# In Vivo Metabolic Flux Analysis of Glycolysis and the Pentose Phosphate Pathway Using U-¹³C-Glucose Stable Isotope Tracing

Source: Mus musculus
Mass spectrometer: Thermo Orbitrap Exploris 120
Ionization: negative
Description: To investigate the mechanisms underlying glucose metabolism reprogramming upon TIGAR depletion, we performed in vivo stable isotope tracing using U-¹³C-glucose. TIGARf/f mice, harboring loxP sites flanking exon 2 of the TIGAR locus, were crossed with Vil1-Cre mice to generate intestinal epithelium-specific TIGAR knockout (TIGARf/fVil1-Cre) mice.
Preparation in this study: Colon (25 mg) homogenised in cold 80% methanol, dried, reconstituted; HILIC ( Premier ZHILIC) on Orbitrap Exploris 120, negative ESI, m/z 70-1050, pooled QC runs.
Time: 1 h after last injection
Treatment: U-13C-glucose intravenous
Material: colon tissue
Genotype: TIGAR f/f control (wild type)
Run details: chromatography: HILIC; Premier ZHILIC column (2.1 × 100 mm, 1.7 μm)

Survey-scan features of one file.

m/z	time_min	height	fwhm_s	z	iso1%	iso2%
633.0351	3.93	1.2e8	4	1	18	5
715.0383	3.93	9.8e7	4	1	21	5
797.0415	3.93	4.0e7	4	-	-	-
879.0444	3.93	2.0e7	4	1	30	9
961.0472	3.93	1.3e7	4	1	29	7
70.3376	3.93	6.0e6	4	-	-	-
79.4492	3.93	5.0e6	2	-	-	-
799.0465	3.93	2.5e6	4	1	21	-
88.5607	3.93	1.8e6	4	-	-	-
305.0231	3.94	1.9e8	4	1	9	2
223.0200	3.94	9.1e7	3	-	-	-
203.0866	3.94	5.2e6	4	-	-	-
202.0788	3.94	8.6e6	4	-	-	-
201.0710	3.94	2.2e6	3	-	-	-
798.0449	3.95	8.9e6	4	-	-	-
224.0233	3.95	6.8e6	4	-	-	-
79.4492	3.95	5.0e6	2	-	-	-
389.0304	3.95	4.2e6	4	-	-	-
143.0212	3.95	2.9e6	5	-	-	-
528.0663	3.95	1.7e6	5	-	-	-
200.0540	3.97	4.4e6	4	-	-	-
118.0510	3.97	6.1e6	6	-	-	-
903.0056	3.98	2.1e6	7	-	-	-
446.0632	3.98	1.8e6	5	-	-	-
985.0083	3.98	2.0e6	6	-	-	-
656.9964	3.98	1.6e6	7	-	-	-
821.0026	3.99	2.3e6	7	-	-	-
738.9996	3.99	2.2e6	7	1	20	8
141.0170	4.00	9.8e7	2	1	4	-
200.0540	4.00	2.7e6	3	-	-	-
221.0307	4.04	1.7e6	2	1	8	-
108.0125	4.05	1.7e6	2	1	3	4
141.0170	4.07	1.6e7	1	-	-	-
135.0299	4.09	4.4e6	2	-	-	-
116.9286	4.12	2.3e6	3	-	-	-
135.0299	4.13	5.3e6	4	-	-	-
135.0299	4.22	6.0e6	1	-	-	-
321.0827	4.22	4.5e6	2	1	16	3
135.0299	4.23	6.8e6	2	1	5	1
115.0037	4.27	2.4e6	2	-	-	-
74.0248	4.28	2.1e6	1	-	-	-
142.9986	4.28	1.6e6	2	-	-	-
74.0247	4.29	2.7e6	1	1	4	-
71.0139	4.29	2.6e6	1	-	-	-
87.0087	4.29	2.3e6	1	-	-	-
142.9986	4.30	1.8e6	2	1	7	-
71.0139	4.31	6.4e6	1	1	5	-
74.0248	4.31	2.0e6	2	-	-	-
115.0037	4.32	4.7e7	2	1	5	-
87.0087	4.32	6.7e6	1	-	-	-
113.0244	4.32	1.6e6	3	1	6	-
175.0248	4.33	2.1e8	4	1	0	1
176.0281	4.33	1.5e7	3	1	16	-
245.0432	4.33	1.0e7	2	1	8	2
145.0619	4.33	1.0e7	4	1	19	13
87.0087	4.33	7.0e6	2	1	3	-
359.0427	4.33	2.8e6	2	1	13	-
127.0513	4.33	2.1e6	8	-	-	-
373.0388	4.33	5.0e6	2	1	14	3
202.0788	4.33	1.7e6	4	1	20	-
115.0037	4.34	4.2e7	3	-	-	-
177.0293	4.35	2.4e6	2	1	16	5
87.0088	4.35	4.3e6	2	-	-	-
313.1130	4.37	1.9e6	6	-	-	-
142.9986	4.37	1.6e6	2	1	5	-
230.0394	4.38	1.6e6	3	1	21	14
145.0619	4.39	7.4e6	1	-	-	-
471.1831	4.40	2.6e6	2	1	39	24
141.0170	4.40	2.5e6	4	-	-	-
145.0619	4.40	8.3e6	3	-	-	-
325.1140	4.41	3.5e6	2	1	16	6
141.0169	4.41	2.5e6	2	-	-	-
195.0510	4.42	1.7e6	4	1	22	17
316.1167	4.43	2.8e7	3	1	12	2
830.3223	4.43	3.7e6	3	1	29	9
242.0799	4.43	8.2e7	3	1	8	1
135.0299	4.43	5.8e6	4	-	-	-
573.2195	4.43	4.6e6	3	1	21	5
131.0462	4.46	4.1e6	3	-	-	-
104.0353	4.46	4.7e6	1	-	-	-
113.0357	4.46	1.6e6	3	1	7	-
74.0248	4.47	2.2e6	3	-	-	-
258.0707	4.47	2.0e6	3	1	11	2
231.0599	4.48	1.8e6	3	1	14	3
116.9286	4.50	1.6e6	2	-	-	-
161.0456	4.53	1.7e6	1	-	-	-
104.0353	4.55	8.8e6	3	-	-	-
147.0299	4.55	6.7e6	1	-	-	-
180.0594	4.56	1.5e7	1	-	-	-
87.0087	4.56	1.2e7	1	-	-	-
165.0405	4.56	2.3e6	3	1	7	-
179.0561	4.56	2.5e8	1	1	7	1
215.0328	4.56	1.2e7	2	-	-	-
104.0353	4.56	8.5e6	2	1	7	2
129.0194	4.56	6.5e6	2	-	-	-
74.0248	4.56	3.2e6	2	-	-	-
116.9286	4.56	2.0e6	8	-	-	-
111.0088	4.56	1.7e6	2	-	-	-
161.0455	4.56	2.9e7	1	1	7	1
87.0087	4.56	1.6e7	1	1	6	3
